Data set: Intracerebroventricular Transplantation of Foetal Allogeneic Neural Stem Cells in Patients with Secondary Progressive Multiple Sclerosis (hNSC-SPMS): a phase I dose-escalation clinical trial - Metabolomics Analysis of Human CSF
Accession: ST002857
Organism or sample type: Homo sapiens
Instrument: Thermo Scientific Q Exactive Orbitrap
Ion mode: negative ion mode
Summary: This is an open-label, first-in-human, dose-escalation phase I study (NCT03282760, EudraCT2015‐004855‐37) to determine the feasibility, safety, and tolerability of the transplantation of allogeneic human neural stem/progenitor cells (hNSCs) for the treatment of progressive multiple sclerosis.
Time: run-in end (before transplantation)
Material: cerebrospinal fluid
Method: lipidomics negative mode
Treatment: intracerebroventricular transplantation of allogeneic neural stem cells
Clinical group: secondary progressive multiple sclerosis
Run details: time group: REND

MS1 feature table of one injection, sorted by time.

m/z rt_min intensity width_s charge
202.9029 1.11 3.1e4 44 -
177.0663 1.11 2.3e4 68 -
426.0225 1.11 2.0e4 48 -
134.0461 1.11 1.9e4 53 -
203.9042 1.11 1.6e4 49 -
173.0924 1.11 1.0e4 15 -
398.9441 1.11 6.0e4 5 -
201.9039 1.11 2.7e4 51 -
152.0819 1.11 2.7e4 48 -
402.9467 1.11 2.3e4 4 -
200.9032 1.11 1.9e4 46 -
191.1182 1.11 1.7e4 14 -
184.1084 1.11 1.7e4 42 -
270.2158 1.11 1.7e4 39 -
212.1403 1.11 1.5e4 11 -
169.0861 1.11 1.2e4 42 -
140.0707 1.12 7.2e4 49 1
222.9351 1.12 6.0e4 7 -
397.9451 1.12 3.9e4 6 -
238.8702 1.12 3.4e4 42 -
322.0510 1.12 3.1e4 4 -
238.6771 1.12 2.9e4 4 -
308.1620 1.12 2.6e4 10 -
236.8704 1.12 2.3e4 23 -
256.8659 1.12 2.1e4 34 -
237.0436 1.12 2.0e4 6 -
231.1342 1.12 1.7e4 19 -
244.1203 1.12 1.5e4 43 -
158.1258 1.12 1.4e4 10 -
160.9346 1.12 1.1e4 8 -
128.0340 1.12 8.5e3 2 -
400.9451 1.13 5.9e4 7 -
243.0602 1.13 3.6e4 5 -
275.1145 1.13 3.3e4 19 -
381.9505 1.13 2.8e4 2 -
323.0474 1.13 2.5e4 6 -
185.0925 1.13 2.4e4 54 -
206.1294 1.13 2.1e4 46 -
245.1508 1.13 2.0e4 7 -
403.0535 1.13 1.6e4 6 -
137.0346 1.13 1.4e4 33 -
201.1242 1.13 1.4e4 5 -
179.1182 1.13 1.3e4 16 -
191.1009 1.13 1.2e4 8 -
151.0695 1.13 1.0e4 3 -
239.4462 1.13 9.2e4 3 -
169.0974 1.13 6.5e4 110 -
238.6713 1.13 6.1e4 4 -
179.0818 1.13 4.6e4 91 -
205.0977 1.13 3.1e4 70 -
223.6766 1.13 3.0e4 5 -
224.6709 1.13 2.5e4 5 -
509.1188 1.13 1.9e4 5 -
206.9057 1.13 1.9e4 41 -
382.9487 1.13 1.8e4 4 -
280.1669 1.13 1.8e4 46 -
383.9504 1.13 1.7e4 7 -
192.9808 1.13 1.4e4 3 -
182.1009 1.13 1.4e4 3 -
129.0544 1.13 1.4e4 5 -
223.1200 1.14 6.1e4 4 -
197.0928 1.14 3.7e4 87 -
227.1398 1.14 2.3e4 17 -
281.1512 1.14 1.9e4 6 -
242.1396 1.14 1.7e4 12 -
201.9407 1.14 1.6e4 6 -
146.0237 1.14 1.4e4 23 -
162.0188 1.14 1.3e4 16 -
150.0662 1.15 8.3e4 3 -
184.0973 1.15 3.4e4 107 -
253.1556 1.15 2.4e4 60 -
200.0824 1.15 2.0e4 47 -
225.1603 1.15 2.0e4 15 -
185.0822 1.15 1.6e4 7 -
222.3161 1.15 1.4e4 10 -
447.0348 1.15 1.4e4 5 -
192.1023 1.15 1.3e4 27 -
131.0352 1.15 8.9e3 2 -
143.0452 1.15 7.2e4 12 -
195.1134 1.15 6.7e4 115 -
139.0866 1.15 4.0e4 111 -
198.0592 1.15 2.2e4 2 -
200.1283 1.15 1.9e4 5 -
206.9424 1.15 1.6e4 3 -
240.1357 1.15 1.4e4 7 -
142.0863 1.15 1.4e4 35 -
158.0352 1.15 9.4e3 4 -
223.3794 1.16 6.4e4 2 -
138.0550 1.16 3.0e4 65 -
301.0058 1.16 2.6e4 19 -
218.0936 1.16 1.7e4 8 -
142.0499 1.16 1.6e4 20 -
239.1649 1.16 1.6e4 3 -
378.9521 1.16 1.5e4 3 -
195.0773 1.16 1.3e4 10 -
165.0772 1.16 1.3e4 3 -
145.0608 1.16 8.9e3 4 -
257.1510 1.17 2.3e4 8 -
241.1194 1.17 2.3e4 8 -
202.9391 1.17 1.9e4 50 -
160.0971 1.17 1.4e4 41 -
341.2085 1.17 1.1e4 4 -
137.0709 1.18 9.8e4 7 -
204.1139 1.18 5.4e4 60 -
197.1291 1.18 4.1e4 109 -
255.1350 1.18 4.1e4 107 -
212.0749 1.18 2.5e4 5 -
278.1510 1.18 2.3e4 12 -
189.1025 1.18 1.9e4 3 -
263.1402 1.18 1.5e4 4 -
254.8649 1.18 1.5e4 6 -
166.0613 1.18 1.5e4 6 -
226.1199 1.18 1.4e4 7 -
218.1292 1.18 1.4e4 3 -
199.0977 1.18 1.3e4 3 -
146.0600 1.18 1.1e4 5 -
183.1132 1.18 8.8e4 111 -
305.0234 1.18 1.6e4 4 -
206.9058 1.18 1.6e4 10 -
284.0305 1.18 1.5e4 8 -
375.0423 1.18 1.2e4 7 -
153.1023 1.19 9.3e4 16 -
158.0814 1.19 2.3e4 57 -
180.1135 1.19 2.2e4 55 -
595.1006 1.19 1.8e4 11 -
253.8664 1.19 1.5e4 9 -
229.1437 1.19 1.4e4 5 -
127.0501 1.19 1.4e4 58 -
310.1776 1.19 1.3e4 3 -
268.1666 1.19 1.3e4 7 -
292.1671 1.19 1.2e4 3 -
306.1822 1.19 1.2e4 6 -
524.1360 1.19 1.0e4 3 -
128.0340 1.19 1.0e4 3 -
230.1039 1.19 9.6e3 4 -
277.1564 1.19 9.5e3 4 -
159.1016 1.19 1.7e4 9 -
282.1827 1.19 1.6e4 7 -
171.0768 1.19 1.5e4 10 -
182.1178 1.19 1.2e4 21 -
134.8933 1.19 7.8e3 3 -
179.0706 1.20 1.5e4 48 -
308.1981 1.20 1.1e4 4 -
151.0867 1.21 5.1e4 57 -
447.0821 1.21 1.9e4 17 -
290.1517 1.21 1.2e4 4 -
296.1616 1.21 1.0e4 4 -
146.9649 1.22 5.7e4 12 -
247.1202 1.22 1.3e4 7 -
194.8825 1.22 9.1e3 3 -
215.1403 1.22 8.6e3 2 -
257.2397 1.23 1.9e4 51 -
344.0387 1.23 1.6e4 19 -
206.9423 1.23 1.2e4 4 -
295.1664 1.23 1.1e4 4 -
214.1086 1.23 1.1e4 7 -
265.1675 1.23 9.9e3 3 -
216.1235 1.23 1.7e4 12 -
156.0557 1.23 1.5e4 8 -
160.0508 1.23 1.2e4 3 -
195.1384 1.23 9.9e3 3 -
176.0919 1.24 1.3e4 5 -
291.0076 1.24 1.2e4 6 -
235.1092 1.24 1.2e4 6 -
253.1198 1.24 8.3e3 4 -
154.1058 1.24 8.2e3 2 -
145.0973 1.24 7.7e3 4 -
143.9904 1.25 1.6e4 51 -
171.0192 1.25 1.5e4 50 -
389.2911 1.25 1.4e4 6 -
259.1202 1.25 1.3e4 6 -
151.0602 1.25 1.1e4 3 -
201.1244 1.25 1.1e4 5 -
237.9922 1.25 9.3e3 4 -
254.9978 1.26 1.4e4 4 -
187.1079 1.26 1.2e4 6 -
399.0404 1.26 1.2e4 5 -
337.0009 1.26 1.1e4 4 -
202.0288 1.27 5.3e4 8 -
298.1769 1.27 1.5e4 2 -
149.0598 1.27 1.2e4 21 -
159.0140 1.28 4.0e4 88 -
209.0670 1.28 1.5e4 8 -
448.0643 1.28 9.0e3 2 -
234.9760 1.28 3.0e4 25 -
316.0575 1.28 1.6e4 8 -
201.9409 1.28 1.1e4 4 -
194.9814 1.28 1.1e4 7 -
141.0522 1.28 8.4e3 2 -
248.0795 1.29 5.3e4 19 -
431.1237 1.29 1.5e4 6 -
283.1920 1.29 1.2e4 8 -
211.1085 1.29 5.4e4 109 -
285.0648 1.29 1.5e4 3 -
168.0019 1.29 1.5e4 23 -
301.0411 1.29 1.2e4 4 -
498.0932 1.29 1.2e4 3 -
126.0549 1.30 1.5e4 60 -
182.1009 1.30 1.3e4 7 -
294.1826 1.30 1.3e4 5 -
